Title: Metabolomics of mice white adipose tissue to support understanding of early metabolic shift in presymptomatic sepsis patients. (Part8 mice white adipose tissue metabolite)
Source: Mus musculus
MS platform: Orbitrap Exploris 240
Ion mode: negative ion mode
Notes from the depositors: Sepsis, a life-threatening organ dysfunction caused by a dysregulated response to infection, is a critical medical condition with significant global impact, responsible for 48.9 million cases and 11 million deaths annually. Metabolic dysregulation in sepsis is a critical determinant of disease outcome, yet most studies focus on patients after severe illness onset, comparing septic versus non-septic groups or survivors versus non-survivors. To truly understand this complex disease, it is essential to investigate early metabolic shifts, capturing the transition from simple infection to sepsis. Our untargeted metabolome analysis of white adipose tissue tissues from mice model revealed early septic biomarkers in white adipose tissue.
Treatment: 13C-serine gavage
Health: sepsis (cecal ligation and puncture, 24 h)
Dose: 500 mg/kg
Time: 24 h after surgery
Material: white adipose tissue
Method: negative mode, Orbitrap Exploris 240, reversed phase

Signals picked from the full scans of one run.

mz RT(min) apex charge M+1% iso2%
306.924 13.43 3.3e4 - - -
157.863 13.43 3.1e4 - - -
223.901 13.44 1.1e5 - - -
462.878 13.45 7.2e4 - - -
417.849 13.45 4.1e4 - - -
522.776 13.45 3.8e4 - - -
483.792 13.45 3.7e4 - - -
165.894 13.45 3.6e4 - - -
452.923 13.45 3.5e4 - - -
134.875 13.45 3.2e4 - - -
539.826 13.45 2.9e4 - - -
261.881 13.45 2.8e4 - - -
544.818 13.46 4.0e4 - - -
550.799 13.46 4.0e4 - - -
690.750 13.46 3.7e4 - - -
173.876 13.46 3.5e4 - - -
176.949 13.46 3.4e4 - - -
398.887 13.46 2.9e4 - - -
204.974 13.47 4.3e4 - - -
418.846 13.47 3.4e4 - - -
290.890 13.48 3.5e4 - - -
466.796 13.49 3.5e4 - - -
244.884 13.49 3.0e4 - - -
294.880 13.51 4.0e4 - - -
236.920 13.51 3.2e4 - - -
372.901 13.52 3.8e4 - - -
117.000 13.53 3.2e4 - - -
230.905 13.53 3.1e4 - - -
793.690 13.54 3.8e4 - - -
123.911 13.54 3.6e4 - - -
672.780 13.55 5.9e4 - - -
302.874 13.55 3.9e4 - - -
624.706 13.55 3.3e4 - - -
203.074 13.55 2.9e4 - - -
517.779 13.56 3.4e4 - - -
426.103 13.56 3.3e4 - - -
147.935 13.56 3.3e4 - - -
597.789 13.56 3.2e4 - - -
394.817 13.57 3.4e4 - - -
219.951 13.58 1.2e5 - - -
181.907 13.58 4.5e4 - - -
556.720 13.58 4.0e4 - - -
147.942 13.58 3.5e4 - - -
324.908 13.58 3.1e4 - - -
178.904 13.58 3.1e4 - - -
418.846 13.58 3.0e4 - - -
175.962 13.59 6.3e4 - - -
248.922 13.59 3.7e4 - - -
328.891 13.59 2.9e4 - - -
532.789 13.59 2.9e4 - - -
165.894 13.60 4.2e4 - - -
83.931 13.60 4.2e4 - - -
162.934 13.60 3.9e4 - - -
201.867 13.60 3.8e4 - - -
414.851 13.60 3.3e4 - - -
527.808 13.60 2.9e4 - - -
223.901 13.61 1.5e5 - - -
346.864 13.61 4.1e4 - - -
308.864 13.61 3.4e4 - - -
507.876 13.61 3.2e4 - - -
327.906 13.61 2.9e4 - - -
790.695 13.63 3.7e4 - - -
102.934 13.64 7.9e4 - - -
186.934 13.64 4.3e4 - - -
535.807 13.64 4.3e4 - - -
553.876 13.64 3.5e4 - - -
608.735 13.64 3.1e4 - - -
350.858 13.64 3.1e4 - - -
321.872 13.64 3.0e4 - - -
290.890 13.64 3.0e4 - - -
468.816 13.65 4.1e4 - - -
187.873 13.65 3.3e4 - - -
481.793 13.65 3.1e4 - - -
602.765 13.65 3.0e4 - - -
495.791 13.65 2.8e4 - - -
340.203 13.65 2.8e4 - - -
167.924 13.66 2.9e4 - - -
89.941 13.67 3.7e4 - - -
365.884 13.67 3.5e4 - - -
437.814 13.67 3.4e4 - - -
285.853 13.67 3.3e4 - - -
175.962 13.68 5.8e4 - - -
464.803 13.68 3.8e4 - - -
248.922 13.68 3.3e4 - - -
319.890 13.68 3.2e4 - - -
193.839 13.68 3.1e4 - - -
403.849 13.68 3.1e4 - - -
538.801 13.69 4.3e4 - - -
748.725 13.69 3.8e4 - - -
324.908 13.69 3.6e4 - - -
147.939 13.69 3.3e4 - - -
402.851 13.69 3.2e4 - - -
320.834 13.69 3.0e4 - - -
744.783 13.69 2.8e4 - - -
219.951 13.70 1.2e5 - - -
136.906 13.70 3.4e4 - - -
114.949 13.70 2.9e4 - - -
318.798 13.71 4.0e4 - - -
325.907 13.72 4.3e4 - - -
657.717 13.72 3.9e4 - - -
306.908 13.72 3.7e4 - - -
187.097 13.72 3.6e4 - - -
102.933 13.73 8.1e4 - - -
624.755 13.73 4.1e4 - - -
204.974 13.73 3.8e4 - - -
147.935 13.73 3.5e4 - - -
539.826 13.73 3.3e4 - - -
256.868 13.73 3.3e4 - - -
189.940 13.73 3.3e4 - - -
219.951 13.75 9.8e4 - - -
178.961 13.76 3.2e4 - - -
147.947 13.77 4.7e4 - - -
466.796 13.77 3.0e4 - - -
127.942 13.78 4.2e4 - - -
372.900 13.78 4.2e4 - - -
597.790 13.78 2.8e4 - - -
223.901 13.79 1.3e5 - - -
594.838 13.79 3.4e4 - - -
256.921 13.79 3.3e4 - - -
679.705 13.79 3.3e4 - - -
553.876 13.79 3.1e4 - - -
617.767 13.79 2.9e4 - - -
199.851 13.79 2.8e4 - - -
722.793 13.79 2.8e4 - - -
673.742 13.80 4.3e4 - - -
474.781 13.80 4.2e4 - - -
157.863 13.80 3.6e4 - - -
290.890 13.80 3.4e4 - - -
766.694 13.80 3.2e4 - - -
141.936 13.80 3.2e4 - - -
159.008 13.80 3.1e4 - - -
173.876 13.80 2.9e4 - - -
266.897 13.81 3.8e4 - - -
100.953 13.81 3.6e4 - - -
319.890 13.81 3.5e4 - - -
131.944 13.81 2.8e4 - - -
463.890 13.82 4.5e4 - - -
308.864 13.82 4.1e4 - - -
672.780 13.82 3.7e4 - - -
550.799 13.82 3.5e4 - - -
327.906 13.82 3.3e4 - - -
237.959 13.82 3.2e4 - - -
181.907 13.82 3.0e4 - - -
219.951 13.83 1.1e5 - - -
186.888 13.83 3.8e4 - - -
321.872 13.83 3.7e4 - - -
89.941 13.83 3.4e4 - - -
142.929 13.85 3.0e4 - - -
579.814 13.85 2.8e4 - - -
535.807 13.86 4.3e4 - - -
519.778 13.86 3.8e4 - - -
451.808 13.86 3.4e4 - - -
350.858 13.86 3.3e4 - - -
488.778 13.86 3.3e4 - - -
343.893 13.86 3.3e4 - - -
539.825 13.87 3.3e4 - - -
496.790 13.88 5.5e4 - - -
228.897 13.88 4.0e4 - - -
292.883 13.88 3.6e4 - - -
155.897 13.88 3.2e4 - - -
123.911 13.88 3.1e4 - - -
260.981 13.88 3.0e4 - - -
262.858 13.89 3.8e4 - - -
221.842 13.89 2.8e4 - - -
233.890 13.90 4.6e4 - - -
365.884 13.90 4.5e4 - - -
172.894 13.90 4.2e4 - - -
216.870 13.90 4.0e4 - - -
690.749 13.90 3.3e4 - - -
132.960 13.90 3.1e4 - - -
324.908 13.90 3.0e4 - - -
324.846 13.91 3.7e4 - - -
464.802 13.91 3.4e4 - - -
417.850 13.91 3.4e4 - - -
641.777 13.92 3.2e4 - - -
306.925 13.92 3.1e4 - - -
530.791 13.92 3.1e4 - - -
244.884 13.92 2.9e4 - - -
219.951 13.93 9.7e4 - - -
288.937 13.93 4.1e4 - - -
246.908 13.93 3.2e4 - - -
147.942 13.94 4.6e4 - - -
407.879 13.94 3.3e4 - - -
418.846 13.94 3.2e4 - - -
611.717 13.94 3.0e4 - - -
538.826 13.94 2.9e4 - - -
624.707 13.95 3.5e4 - - -
256.868 13.95 3.4e4 - - -
191.937 13.95 3.0e4 - - -
748.724 13.95 2.9e4 - - -
669.750 13.97 4.8e4 - - -
318.798 13.97 3.9e4 - - -
403.850 13.97 3.9e4 - - -
102.933 13.98 8.6e4 - - -
189.940 13.98 3.2e4 - - -
214.880 13.98 3.2e4 - - -
305.910 13.98 3.2e4 - - -
266.896 13.98 3.1e4 - - -
208.977 13.99 3.5e4 - - -
276.896 13.99 3.5e4 - - -
191.843 13.99 3.4e4 - - -
119.033 13.99 3.4e4 - - -
367.877 14.00 3.6e4 - - -
193.839 14.00 3.2e4 - - -
553.876 14.00 3.1e4 - - -
392.869 14.00 3.0e4 - - -
251.915 14.00 2.9e4 - - -
191.946 14.01 4.2e4 - - -
159.887 14.01 4.1e4 - - -
541.824 14.01 3.2e4 - - -
527.808 14.01 3.1e4 - - -
202.929 14.01 3.0e4 - - -
102.933 14.02 6.2e4 - - -
178.904 14.02 3.1e4 - - -
219.951 14.03 1.2e5 - - -
357.922 14.03 3.9e4 - - -
218.952 14.03 3.7e4 - - -
271.874 14.03 3.5e4 - - -
651.733 14.03 3.4e4 - - -
657.717 14.03 3.3e4 - - -
466.796 14.03 2.9e4 - - -
138.899 14.03 2.8e4 - - -
437.814 14.03 2.8e4 - - -
127.942 14.04 4.1e4 - - -
181.907 14.04 3.8e4 - - -
155.897 14.04 3.8e4 - - -
182.902 14.04 3.8e4 - - -
89.941 14.05 4.7e4 - - -
463.890 14.05 4.3e4 - - -
394.817 14.05 3.2e4 - - -
550.799 14.06 3.9e4 - - -
672.780 14.07 3.7e4 - - -
342.854 14.07 3.7e4 - - -
327.906 14.07 3.3e4 - - -
101.981 14.07 3.1e4 - - -
530.793 14.09 4.0e4 - - -
158.893 14.09 3.9e4 - - -
519.778 14.09 3.8e4 - - -
417.849 14.09 3.2e4 - - -
333.864 14.09 3.0e4 - - -
493.819 14.09 2.9e4 - - -
432.182 14.09 2.9e4 - - -
117.000 14.10 3.1e4 - - -
541.824 14.10 2.9e4 - - -
102.934 14.11 8.4e4 - - -
83.931 14.11 6.3e4 - - -
173.876 14.11 3.8e4 - - -
290.890 14.11 3.7e4 - - -
147.947 14.11 3.6e4 - - -
455.787 14.11 3.4e4 - - -
259.872 14.11 3.4e4 - - -
136.892 14.11 3.3e4 - - -
131.935 14.11 3.1e4 - - -
384.874 14.12 4.1e4 - - -
100.953 14.12 3.7e4 - - -
308.864 14.13 3.9e4 - - -
131.944 14.13 3.4e4 - - -
414.851 14.13 3.3e4 - - -
556.720 14.13 3.2e4 - - -
451.808 14.13 2.9e4 - - -
146.884 14.14 3.8e4 - - -
154.974 14.14 3.8e4 - - -
328.891 14.14 3.0e4 - - -
320.834 14.15 4.0e4 - - -
176.949 14.15 3.9e4 - - -
468.816 14.15 3.5e4 - - -
246.908 14.15 3.4e4 - - -
535.807 14.16 3.8e4 - - -
162.934 14.16 3.3e4 - - -
212.921 14.17 5.6e4 - - -
219.845 14.17 4.9e4 - - -
748.724 14.17 4.2e4 - - -
260.902 14.17 4.1e4 - - -
324.908 14.17 3.1e4 - - -
223.901 14.18 1.3e5 - - -
219.950 14.18 9.5e4 - - -
199.899 14.18 4.6e4 - - -
624.707 14.18 3.0e4 - - -
641.777 14.20 3.6e4 - - -
690.750 14.21 3.6e4 - - -
403.849 14.21 3.6e4 - - -
507.876 14.21 3.4e4 - - -
525.771 14.21 3.0e4 - - -
344.864 14.21 2.9e4 - - -
372.901 14.22 3.6e4 - - -
557.871 14.22 3.5e4 - - -
553.876 14.22 3.3e4 - - -
102.934 14.23 8.8e4 - - -
816.711 14.23 3.1e4 - - -
522.777 14.23 2.9e4 - - -
141.936 14.24 3.6e4 - - -
224.909 14.25 3.8e4 - - -
657.718 14.25 3.7e4 - - -
256.921 14.25 3.3e4 - - -
350.858 14.25 3.1e4 - - -
200.859 14.26 1.2e5 - - -
121.905 14.26 8.5e4 - - -
283.856 14.26 6.2e4 - - -
312.836 14.26 4.8e4 - - -
201.867 14.26 4.3e4 - - -
142.929 14.26 4.2e4 - - -
594.838 14.26 4.1e4 - - -
235.827 14.26 3.4e4 - - -
102.942 14.26 3.3e4 - - -
165.894 14.26 3.1e4 - - -
369.877 14.26 2.9e4 - - -
624.755 14.27 4.6e4 - - -
147.947 14.27 4.5e4 - - -
199.851 14.27 3.8e4 - - -
464.803 14.27 3.6e4 - - -
304.915 14.28 5.1e4 - - -
271.874 14.28 3.5e4 - - -
778.711 14.28 3.2e4 - - -
117.000 14.28 3.2e4 - - -
86.947 14.28 2.9e4 - - -
219.951 14.29 1.1e5 - - -
181.907 14.29 3.8e4 - - -
186.934 14.29 3.5e4 - - -
330.899 14.29 3.0e4 - - -
248.922 14.31 3.8e4 - - -
251.915 14.31 3.6e4 - - -
672.781 14.31 3.5e4 - - -
522.776 14.31 3.3e4 - - -
257.920 14.32 4.9e4 - - -
238.858 14.32 3.4e4 - - -
418.846 14.33 4.3e4 - - -
519.778 14.33 3.5e4 - - -
517.780 14.33 3.3e4 - - -
178.949 14.33 3.0e4 - - -
132.923 14.34 4.4e4 - - -
321.872 14.34 3.0e4 - - -
398.887 14.35 4.7e4 - - -
114.949 14.35 3.6e4 - - -
147.942 14.35 2.9e4 - - -
440.156 14.36 5.7e4 - - -
452.923 14.36 4.3e4 - - -
101.981 14.36 3.9e4 - - -
365.884 14.36 3.8e4 - - -
276.896 14.36 3.5e4 - - -
598.781 14.36 3.3e4 - - -
556.720 14.36 2.8e4 - - -
462.878 14.37 6.2e4 - - -
557.871 14.37 3.9e4 - - -
123.911 14.37 3.1e4 - - -
477.141 14.37 2.9e4 - - -
466.796 14.37 2.8e4 - - -
452.181 14.38 3.6e4 - - -
463.891 14.38 3.4e4 - - -
468.816 14.38 3.3e4 - - -
611.718 14.38 3.1e4 - - -
450.184 14.39 1.3e5 - - -
297.925 14.39 4.0e4 - - -
172.893 14.39 3.4e4 - - -
403.166 14.39 3.1e4 - - -
624.708 14.39 3.0e4 - - -
130.940 14.39 2.8e4 - - -
445.239 14.40 7.5e4 - - -
712.459 14.40 5.1e4 - - -
518.831 14.40 4.2e4 - - -
538.187 14.40 3.8e4 - - -
539.825 14.40 3.0e4 - - -
454.135 14.41 1.4e5 1 32 63
470.198 14.41 8.9e4 1 31 -
473.191 14.41 6.1e4 - - -
575.125 14.41 5.3e4 - - -
497.156 14.41 4.6e4 - - -
142.929 14.41 4.4e4 - - -
414.851 14.41 3.6e4 - - -
460.213 14.43 1.6e5 1 33 -
383.190 14.43 1.4e5 - - -
466.161 14.43 7.4e4 - - -
633.167 14.43 6.7e4 - - -
444.106 14.43 5.9e4 - - -
201.866 14.43 5.1e4 - - -
259.872 14.43 3.8e4 - - -
451.187 14.43 3.7e4 - - -
617.768 14.43 3.5e4 - - -
410.198 14.43 3.3e4 - - -
244.884 14.43 3.1e4 - - -
402.164 14.44 1.0e5 - - -
304.915 14.44 5.4e4 - - -
136.892 14.44 4.6e4 - - -
174.952 14.44 3.9e4 - - -
189.940 14.44 3.9e4 - - -
157.881 14.44 3.6e4 - - -
500.156 14.45 5.9e4 - - -
501.155 14.45 5.6e4 - - -
426.829 14.45 4.1e4 - - -
251.938 14.45 4.0e4 - - -
404.160 14.45 3.8e4 - - -
289.895 14.45 3.4e4 - - -
324.908 14.46 4.3e4 - - -
634.169 14.46 3.3e4 - - -
147.935 14.46 3.1e4 - - -
487.170 14.47 7.1e4 - - -
503.156 14.47 6.9e4 - - -
565.097 14.47 5.2e4 - - -
582.881 14.47 3.9e4 - - -
450.843 14.47 3.8e4 - - -
535.808 14.47 3.7e4 - - -
